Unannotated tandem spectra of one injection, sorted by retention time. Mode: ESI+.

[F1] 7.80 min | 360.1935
56.050|4
70.068|40
72.083|9
86.096|57
116.066|6
120.077|30
120.088|30
183.110|15
201.120|31
201.134|24
213.116|32
217.131|82
229.127|34
243.134|69
245.129|100
247.132|96
280.104|37

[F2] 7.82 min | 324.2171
114.093|3
149.022|100
181.090|28
201.049|52
205.088|11
279.090|25
279.103|21

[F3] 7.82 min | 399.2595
69.067|13
70.068|81
72.082|5
86.098|24
141.102|76
169.097|100
183.151|78
211.140|37
211.153|5
213.125|7
229.154|40
231.172|17
267.128|4
282.169|8
282.183|42
295.087|2
302.105|6
328.223|35
328.239|4
335.160|2
353.263|5

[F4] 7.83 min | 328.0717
55.935|8
70.067|29
98.985|29
125.067|12
125.998|13
153.064|16
181.077|11
183.151|25
207.992|12
209.003|4
210.005|67
210.017|16
211.137|12
216.037|4
219.117|21
224.997|17
231.174|13
249.098|13
253.996|100
281.037|5
287.074|19

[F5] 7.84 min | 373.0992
73.049|36
75.043|8
86.095|10
115.005|4
133.009|12
149.062|16
162.039|9
178.963|12
192.998|7
211.152|5
224.930|16
250.964|35
250.990|13
251.963|11
252.966|71
267.006|51
267.997|9
268.014|3
269.001|100
283.035|9
284.196|15
357.064|50

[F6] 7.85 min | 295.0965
84.961|61
124.005|7
164.990|7
193.038|10
199.028|8
207.034|5
249.094|100
267.103|15
295.094|42

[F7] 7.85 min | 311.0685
55.938|16
70.069|15
72.941|9
73.049|12
91.055|3
125.964|16
140.015|21
153.992|17
168.141|27
207.029|15
207.038|23
208.994|23
209.008|30
209.029|46
209.123|20
211.010|28
211.024|30
211.139|15
222.078|16
265.068|51
267.081|100
311.073|25

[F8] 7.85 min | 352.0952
91.057|6
123.988|6
125.999|13
136.080|7
151.984|6
153.068|6
153.995|10
166.949|5
166.992|6
169.013|5
193.127|5
207.025|8
207.117|6
209.002|45
211.016|53
227.014|6
237.028|12
249.030|6
265.069|18
266.232|5
267.080|100
311.068|86

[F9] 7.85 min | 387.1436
56.967|6
82.979|7
84.961|2
98.973|7
112.988|13
120.079|12
130.993|12
131.003|80
153.070|6
155.073|6
177.005|100
249.094|4
256.144|4
295.100|10

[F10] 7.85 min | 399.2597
69.073|3
70.068|100
86.098|43
98.060|6
126.051|2
140.916|3
141.103|55
169.097|66
183.150|54
185.161|4
211.147|32
213.132|3
229.156|15
231.173|31
254.189|3
282.182|32
328.222|37
381.244|6
399.257|53

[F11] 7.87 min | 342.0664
86.094|21
91.057|4
148.114|7
153.069|9
168.026|7
175.989|5
181.974|10
187.956|71
188.035|4
205.970|5
215.970|11
221.004|6
226.009|3
227.012|9
243.969|9
258.036|24
265.063|12
265.079|18
281.119|13
301.037|100
301.098|7
301.112|48

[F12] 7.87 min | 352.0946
91.057|4
123.985|4
126.003|4
136.077|14
139.981|3
153.992|7
166.994|3
181.002|3
193.125|3
193.134|5
207.022|4
207.117|4
209.002|28
209.030|8
211.017|40
237.039|13
249.030|4
265.079|5
267.081|100
283.075|5
311.068|72
329.085|3

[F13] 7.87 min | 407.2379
56.057|5
81.035|4
86.098|16
144.103|6
150.130|5
164.107|28
169.078|15
194.114|5
196.135|18
210.115|23
212.119|4
212.131|17
230.134|47
245.188|6
277.196|8
305.186|5
323.197|100
335.189|6
353.203|30
371.220|54
389.220|8
389.247|8

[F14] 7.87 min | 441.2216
84.964|5
91.058|2
130.066|12
132.084|4
162.094|5
198.090|16
210.110|4
230.121|4
230.894|18
231.079|18
264.117|6
311.170|16
357.182|100
359.191|15
369.169|7
405.185|16
405.205|10
405.217|10
423.198|11
423.237|24
441.219|11

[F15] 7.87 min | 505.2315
84.961|8
249.089|37
251.117|3
267.099|5
277.070|2
277.083|2
295.064|5
295.097|100
313.111|8
459.219|4
505.237|20

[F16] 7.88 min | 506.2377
70.072|8
84.960|6
126.052|3
127.086|3
136.005|6
155.084|21
249.094|53
250.095|33
267.091|11
268.113|6
268.160|4
269.072|4
295.099|91
296.081|8
296.109|100
310.177|7
313.114|14
314.106|9
460.243|11

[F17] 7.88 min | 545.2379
98.976|5
110.972|3
140.987|3
144.982|3
170.997|12
182.996|11
201.015|4
211.144|4
229.084|4
247.012|3
289.092|18
334.857|2
335.100|100
335.181|3

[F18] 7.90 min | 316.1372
70.070|10
91.062|18
136.066|9
151.077|100
162.033|65
181.087|5
275.107|75

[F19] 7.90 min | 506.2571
84.962|15
86.100|11
143.123|9
155.087|22
239.099|8
249.085|30
249.101|8
250.096|35
268.096|23
268.117|6
285.082|6
295.096|75
296.097|100
314.112|13
419.044|7
453.140|11
460.239|23
506.253|75

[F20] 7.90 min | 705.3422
249.084|36
267.101|20
285.060|33
285.074|16
285.089|3
303.071|12
303.085|3
459.234|40
495.148|4
495.177|12
495.204|100
513.203|8
513.231|6
651.346|4

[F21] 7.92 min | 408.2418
86.097|9
139.058|5
164.111|12
165.114|26
197.135|11
201.121|6
211.118|19
213.133|19
230.132|7
230.156|5
231.133|23
231.145|5
241.125|7
249.088|12
278.190|11
323.191|8
324.201|100
336.215|6
344.218|10
354.209|34
372.217|51
390.225|9

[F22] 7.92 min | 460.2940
72.082|15
159.126|9
175.112|15
176.123|22
257.169|4
313.174|15
460.300|100

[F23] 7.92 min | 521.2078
193.130|3
202.127|4
211.014|5
211.146|16
243.167|14
267.079|41
311.046|11
311.075|45
475.201|100

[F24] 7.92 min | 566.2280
142.000|11
181.016|4
209.999|52
253.997|88
282.073|15
283.070|100
326.092|5
334.126|22
356.039|17
356.061|50
356.076|34
356.095|17
474.177|45
476.198|26
520.194|71
520.218|14
566.223|42

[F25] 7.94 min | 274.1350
70.070|5
77.044|3
129.067|7
132.079|2
138.025|2
171.031|10
171.045|3
173.052|11
201.045|100
274.134|10

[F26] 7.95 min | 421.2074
70.070|7
138.125|10
154.073|4
183.144|4
183.155|3
209.093|3
211.143|100
263.142|31
322.171|2
322.180|13

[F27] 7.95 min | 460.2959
70.066|6
72.085|2
414.153|5
419.053|5
460.290|100

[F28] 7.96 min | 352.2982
68.051|3
70.068|3
120.078|5
126.005|13
136.073|7
136.083|3
166.989|10
181.003|6
189.098|2
193.096|30
209.002|28
211.016|54
225.008|7
237.035|7
265.065|10
267.078|100
282.160|3
285.086|11
311.059|23
311.073|62
329.085|9

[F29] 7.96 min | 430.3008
55.057|3
86.099|7
103.048|25
147.105|9
165.047|9
221.134|100
293.195|24
384.138|35
430.297|22

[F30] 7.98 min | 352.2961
55.936|4
120.084|13
136.075|63
154.000|9
166.086|6
193.092|44
203.011|13
209.001|32
211.015|49
237.026|14
267.079|100
311.067|62

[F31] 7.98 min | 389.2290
73.050|19
74.049|7
86.095|5
120.077|3
164.102|7
207.029|19
223.056|12
245.189|25
249.997|21
251.978|8
266.997|13
267.007|22
267.999|82
323.202|41
356.070|100

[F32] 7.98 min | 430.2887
73.068|30
87.103|7
120.087|52
147.098|29
203.133|56
221.129|100
269.124|71
384.137|47

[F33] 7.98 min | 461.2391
70.066|5
211.143|100
217.132|25
245.142|9
314.171|30

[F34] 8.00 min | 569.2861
164.101|5
215.105|4
215.137|45
215.155|7
245.185|16
323.204|100
353.207|48
371.189|5
371.207|32
371.232|37
435.216|21
551.265|18
569.288|73

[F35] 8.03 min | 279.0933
57.073|3
65.042|9
93.033|5
121.029|18
149.023|100
171.035|3
173.050|2
201.048|13
279.095|6

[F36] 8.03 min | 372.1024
73.049|29
74.051|15
111.046|6
133.008|10
134.015|5
176.114|5
205.020|13
206.990|8
208.016|11
223.940|25
249.980|26
250.972|24
251.970|43
266.029|20
267.000|44
267.998|100
279.974|7
281.054|21
282.050|32
356.058|18
356.079|29
372.097|6

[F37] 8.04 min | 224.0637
73.050|3
75.032|2
96.937|3
116.007|6
120.000|6
133.920|6
134.015|3
137.966|3
161.952|8
161.999|2
162.971|4
165.987|15
176.975|10
189.020|5
190.027|5
191.002|14
192.003|51
207.028|5
208.034|100

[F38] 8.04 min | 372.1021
73.049|50
74.055|10
98.982|7
178.967|9
192.977|12
204.001|6
207.036|6
248.978|13
248.994|9
249.985|19
250.966|34
251.965|47
266.990|30
267.004|20
267.995|100
281.050|9
282.040|7
282.053|11
323.997|6
355.103|10
356.070|30
356.097|6

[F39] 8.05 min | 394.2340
55.057|3
72.083|21
86.098|49
123.046|3
136.077|14
147.042|4
165.053|8
182.079|13
185.163|100
213.158|43
281.148|12
281.163|3

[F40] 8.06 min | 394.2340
55.057|3
72.082|23
86.097|38
136.076|11
165.054|13
182.082|15
185.164|100
213.157|33
281.151|11

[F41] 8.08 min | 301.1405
88.039|21
91.057|10
96.049|10
119.048|11
144.104|29
167.059|95
168.062|20
169.070|18
193.072|29
193.081|10
194.085|15
195.089|15
206.083|10
207.090|15
209.130|15
211.084|81
235.097|11
239.070|27
239.087|19
247.083|66
255.134|17
283.106|100

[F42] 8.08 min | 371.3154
71.089|3
73.048|32
101.058|4
111.043|3
129.057|5
133.012|4
147.065|3
149.041|4
191.002|4
205.017|7
207.003|6
207.034|3
222.930|9
248.992|22
250.968|47
265.023|13
266.998|100
268.972|3
281.050|20
285.010|3
339.047|3
355.067|42

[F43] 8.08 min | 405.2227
70.067|14
84.081|3
86.096|9
144.099|45
150.087|28
180.101|22
212.131|9
216.121|84
270.140|53
321.185|93
369.195|100
387.202|19
387.224|6

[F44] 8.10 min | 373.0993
73.047|33
74.050|4
75.049|9
149.043|3
153.021|5
180.959|10
224.940|21
248.985|8
250.976|23
251.004|4
252.969|33
266.987|4
267.009|22
267.998|6
268.009|12
269.000|100
270.966|8
283.053|24
309.176|2
357.068|54
373.100|7

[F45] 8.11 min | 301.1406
88.043|15
98.099|12
140.051|16
144.102|37
145.015|14
167.061|63
168.074|23
169.071|15
181.129|28
193.069|17
207.080|17
209.124|17
211.085|69
221.064|9
235.077|14
237.096|18
239.073|14
247.089|9
265.099|29
283.108|100
283.120|43
301.145|93

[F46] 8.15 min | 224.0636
51.941|5
73.048|8
74.050|12
81.036|4
115.005|11
118.020|5
118.991|5
133.019|3
133.916|12
134.012|5
161.953|13
162.967|13
163.967|13
164.064|7
165.993|4
176.987|8
190.030|8
191.002|27
192.000|100
207.031|12
208.031|87
210.017|8

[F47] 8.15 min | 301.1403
70.074|11
86.100|12
88.042|50
140.048|51
167.053|39
167.063|50
169.082|11
206.079|6
206.093|12
208.905|6
209.127|19
211.085|100
239.077|67
247.075|20
247.090|7
247.105|14
255.129|34
265.090|21
283.085|7
283.100|14
283.119|36
285.047|22

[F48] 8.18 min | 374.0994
73.044|13
74.047|17
74.059|4
84.078|19
98.988|15
115.033|33
252.967|32
253.971|16
267.001|41
267.999|66
268.995|17
270.002|100
271.984|17
356.047|29
358.059|48
358.080|19

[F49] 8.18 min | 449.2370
70.071|10
136.074|100
171.113|5
231.056|6
289.154|28

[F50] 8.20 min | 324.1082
121.025|7
149.025|100
173.050|4
201.046|30
278.099|5
279.100|24

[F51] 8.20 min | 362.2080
72.085|26
86.095|3
86.100|15
133.030|3
138.052|10
144.079|3
150.057|3
185.165|21
263.149|13
362.206|100

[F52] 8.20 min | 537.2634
73.049|4
265.015|14
266.005|10
281.052|100
282.050|32
415.039|4
416.023|13
504.095|28
520.158|10

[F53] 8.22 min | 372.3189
73.049|36
74.051|9
133.013|10
134.014|14
178.967|13
191.996|10
208.028|15
222.937|9
223.944|9
248.984|14
249.992|12
250.967|26
251.968|74
266.018|31
267.004|86
268.000|100
281.047|10
281.943|10
282.065|22
327.068|25
355.108|16
356.078|56

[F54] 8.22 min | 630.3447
70.070|5
171.114|5
173.130|10
181.090|18
199.106|8
280.168|19
412.201|8
430.231|100
462.285|12
480.279|17
498.315|30
630.340|39

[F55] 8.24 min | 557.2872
72.083|27
86.095|79
129.069|48
182.078|57
185.161|29
213.146|15
213.156|31
213.169|46
223.098|63
557.288|100

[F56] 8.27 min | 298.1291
56.050|4
56.055|5
61.015|12
74.047|3
136.066|6
190.997|7
206.012|12
249.978|29
249.991|15
266.023|37
267.998|6
282.050|100

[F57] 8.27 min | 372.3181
73.049|42
74.048|19
98.986|8
101.056|6
111.044|9
129.053|7
178.966|8
206.014|12
223.930|9
248.983|16
249.993|26
250.966|16
251.969|51
265.016|7
266.033|7
266.998|61
267.999|100
282.043|21
282.059|12
355.110|19
356.054|7
356.075|47

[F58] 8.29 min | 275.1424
56.053|3
70.067|100
72.079|4
72.940|22
84.963|12
129.075|15
130.068|37
140.914|5
153.106|16
176.068|17
178.093|23
189.033|24
202.049|44
258.092|28
275.142|33

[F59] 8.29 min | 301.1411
115.053|8
127.007|21
140.050|15
142.124|59
144.102|30
167.061|40
169.076|16
182.089|10
187.066|3
188.068|22
206.087|14
211.089|45
236.103|4
239.081|58
247.087|41
269.007|8
283.102|100
283.117|21

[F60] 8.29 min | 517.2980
86.097|38
143.120|13
154.046|8
171.111|12
199.075|30
199.139|9
217.083|42
228.126|19
228.139|9
234.105|45
369.178|8
370.231|16
386.195|21
387.191|37
398.239|42
499.286|19
499.311|9
500.267|9
517.304|100

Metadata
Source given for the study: vinegar
Acquired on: Agilent 5977B,  TripleTOF5600
Material: commercial vinegar
Title: Comprehensive Metabolomic Comparison of Five Cereal Vinegars Using Non-Targeted and Chemical Isotope Labeling LC-MS Analysis
